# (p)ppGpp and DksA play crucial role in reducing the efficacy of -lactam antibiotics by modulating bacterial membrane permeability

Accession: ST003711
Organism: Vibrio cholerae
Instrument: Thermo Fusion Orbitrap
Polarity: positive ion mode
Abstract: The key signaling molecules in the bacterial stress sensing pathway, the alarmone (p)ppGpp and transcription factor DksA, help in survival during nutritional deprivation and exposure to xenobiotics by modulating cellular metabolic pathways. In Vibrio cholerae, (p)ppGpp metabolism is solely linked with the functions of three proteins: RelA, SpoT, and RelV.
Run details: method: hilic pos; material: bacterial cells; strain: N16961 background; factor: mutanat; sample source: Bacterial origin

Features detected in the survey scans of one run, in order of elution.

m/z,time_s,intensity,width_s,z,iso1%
764.349,15,6.0e3,37,-,-
190.823,22,6.6e3,14,-,-
553.560,22,6.5e3,30,-,-
314.799,22,5.2e3,34,-,-
881.463,24,5.4e3,32,-,-
286.238,26,6.1e3,21,-,-
331.762,26,5.7e3,14,-,-
860.534,27,6.8e3,23,-,-
606.465,29,5.5e3,32,-,-
760.220,31,6.0e3,19,-,-
955.198,33,5.9e3,19,-,-
629.490,33,5.3e3,12,-,-
273.167,33,5.2e3,27,-,-
262.180,35,5.6e3,25,-,-
153.127,42,5.4e3,14,-,-
481.624,43,6.3e3,30,-,-
382.670,43,6.3e3,16,-,-
799.743,43,5.9e3,23,-,-
844.635,43,5.6e3,39,-,-
891.449,43,5.4e3,32,-,-
661.437,43,5.3e3,19,-,-
277.265,45,7.3e3,14,-,-
467.168,45,5.6e3,27,-,-
524.307,45,5.3e3,19,-,-
267.172,45,5.2e3,34,-,-
124.087,47,5.9e3,27,-,-
139.050,47,5.8e3,18,-,-
522.597,47,5.3e3,11,-,-
112.051,47,5.1e3,30,-,-
701.410,52,1.8e4,14,-,-
481.223,54,7.1e4,5,-,-
389.095,54,6.4e4,5,-,-
708.518,54,6.2e4,7,1,46
777.539,54,6.1e4,9,-,-
408.369,54,5.4e4,5,-,-
440.268,54,5.1e4,5,-,-
780.538,54,3.8e4,5,-,-
692.523,54,3.3e4,5,-,-
357.240,54,3.1e4,7,-,-
576.378,54,2.9e4,7,-,-
347.316,54,2.4e4,7,-,-
320.288,54,1.8e4,12,-,-
720.538,54,1.7e4,5,-,-
807.525,54,1.1e4,9,-,-
424.363,56,7.6e4,7,-,-
468.390,56,5.9e4,5,-,-
732.518,56,5.6e4,9,-,-
769.500,56,3.4e4,7,1,35
775.548,56,3.1e4,7,-,-
539.276,56,2.4e4,7,-,-
173.021,56,1.8e4,7,-,-
805.570,58,8.5e4,7,-,-
311.258,58,8.4e4,9,-,-
706.502,58,6.3e4,9,1,41
762.527,58,5.9e4,7,-,-
752.544,58,5.6e4,7,-,-
750.527,58,5.1e4,7,-,-
743.484,58,4.7e4,11,-,-
563.504,58,2.4e4,5,-,-
419.256,58,1.9e4,7,-,-
790.559,58,1.6e4,7,-,-
684.482,59,7.1e4,7,-,-
693.471,59,6.0e4,7,-,-
731.427,59,3.7e4,7,1,40
495.441,59,3.7e4,7,-,-
771.480,59,3.4e4,7,-,-
519.441,59,2.5e4,7,-,-
663.454,61,8.6e4,7,-,-
648.462,61,5.5e4,5,-,-
536.165,61,4.1e4,5,-,-
733.442,61,3.3e4,7,-,-
787.474,61,1.7e4,7,-,-
741.467,61,1.4e4,7,-,-
596.598,63,8.6e4,9,-,-
328.321,65,8.6e4,7,-,-
429.244,65,7.3e4,5,-,-
510.415,65,6.3e4,7,-,-
364.342,65,6.2e4,5,-,-
374.328,65,4.9e4,9,-,-
555.235,65,3.4e4,11,-,-
291.194,66,8.6e4,7,-,-
489.318,66,7.7e4,11,-,-
279.123,66,7.6e4,7,-,-
499.269,66,6.8e4,9,-,-
380.337,66,6.5e4,7,-,-
390.322,66,6.4e4,7,-,-
353.196,66,6.2e4,7,-,-
133.065,66,6.2e4,7,-,-
350.326,66,5.8e4,11,-,-
361.237,66,5.5e4,7,-,-
355.284,66,5.4e4,7,-,-
445.293,66,5.2e4,9,-,-
473.325,66,5.1e4,11,-,-
796.569,66,4.9e4,7,-,-
636.460,66,4.2e4,7,-,-
864.700,66,3.9e4,11,-,-
277.107,68,9.1e4,7,-,-
732.547,68,8.6e4,5,-,-
637.467,68,8.4e4,9,-,-
472.363,68,6.8e4,7,-,-
746.562,68,6.5e4,5,-,-
534.306,68,5.9e4,7,-,-
127.039,68,5.6e4,7,-,-
299.149,68,5.0e4,7,-,-
118.065,68,4.8e4,7,-,-
471.308,68,3.2e4,9,-,-
453.288,68,2.2e4,7,-,-
730.230,70,8.2e4,9,-,-
443.277,70,8.2e4,9,-,-
645.466,70,6.5e4,7,-,-
526.410,70,6.4e4,11,-,-
681.491,70,6.4e4,16,-,-
703.507,70,5.5e4,7,2,59
667.981,70,4.6e4,7,-,-
288.253,70,4.1e4,7,-,-
725.521,70,3.8e4,7,2,72
447.201,72,8.8e4,7,-,-
495.308,72,7.6e4,7,-,-
429.191,72,6.2e4,9,-,-
459.249,72,4.8e4,7,-,-
533.275,72,2.9e4,11,-,-
447.251,74,7.2e4,7,1,32
483.306,74,5.7e4,7,-,-
285.242,74,2.5e4,11,-,-
777.544,74,2.4e4,7,-,-
181.028,74,2.2e4,7,-,-
748.513,75,8.6e4,11,1,47
774.528,75,5.9e4,11,1,46
123.081,75,2.8e4,7,-,-
704.523,77,5.2e4,11,-,-
738.505,79,2.4e4,11,-,-
680.486,81,9.0e4,7,-,-
478.197,81,7.4e4,5,-,-
676.492,81,7.1e4,7,-,-
267.180,81,7.0e4,5,-,-
696.437,81,6.7e4,7,-,-
260.258,81,6.3e4,7,-,-
305.136,81,6.3e4,5,-,-
443.272,81,5.9e4,7,-,-
842.494,81,5.3e4,7,-,-
547.472,81,5.1e4,9,-,-
328.321,81,5.1e4,5,-,-
388.342,81,4.9e4,7,-,-
332.279,81,4.3e4,9,-,-
275.486,81,4.2e4,7,-,-
273.071,81,3.7e4,7,-,-
279.170,81,3.5e4,7,-,-
318.191,81,1.8e4,12,-,-
418.389,82,8.7e4,7,-,-
424.246,82,8.5e4,7,-,-
390.358,82,8.4e4,7,-,-
604.354,82,8.1e4,7,-,-
560.328,82,8.1e4,7,-,-
540.330,82,7.3e4,7,-,-
648.380,82,7.2e4,7,-,-
312.326,82,6.8e4,7,-,-
692.406,82,6.8e4,7,-,-
508.340,82,6.5e4,7,-,-
585.288,82,6.4e4,7,-,-
606.871,82,6.3e4,7,2,54
393.240,82,6.3e4,9,1,40
660.860,82,6.2e4,5,-,-
716.936,82,6.2e4,7,-,-
629.315,82,5.7e4,7,-,-
421.260,82,5.7e4,7,-,-
616.834,82,5.5e4,5,-,-
376.342,82,5.3e4,7,-,-
518.317,82,5.1e4,7,-,-
344.254,82,5.1e4,7,-,-
496.304,82,5.0e4,5,-,-
502.291,82,4.8e4,7,-,-
379.249,82,4.7e4,7,-,-
321.131,82,4.5e4,14,-,-
242.284,82,4.5e4,7,-,-
760.461,82,4.4e4,5,-,-
464.217,82,4.3e4,5,-,-
594.821,82,4.0e4,7,-,-
399.246,82,3.9e4,7,-,-
572.808,82,3.9e4,5,-,-
337.105,82,3.8e4,7,-,-
712.489,82,3.6e4,11,1,57
673.341,82,3.6e4,5,-,-
639.349,82,3.3e4,5,-,-
372.274,82,3.1e4,9,-,-
704.887,82,3.0e4,7,-,-
740.464,82,2.9e4,7,-,-
710.473,82,2.9e4,9,1,67
746.498,82,2.8e4,9,-,-
465.286,82,2.1e4,7,-,-
174.128,82,1.5e4,88,-,-
437.266,82,1.5e4,11,-,-
300.202,84,8.4e4,12,-,-
530.205,84,6.2e4,5,-,-
476.275,84,5.6e4,12,-,-
428.277,84,4.0e4,11,-,-
766.419,84,4.0e4,9,-,-
528.189,84,3.5e4,7,-,-
156.138,84,3.3e4,9,-,-
683.375,84,2.8e4,7,-,-
256.263,84,1.5e4,11,-,-
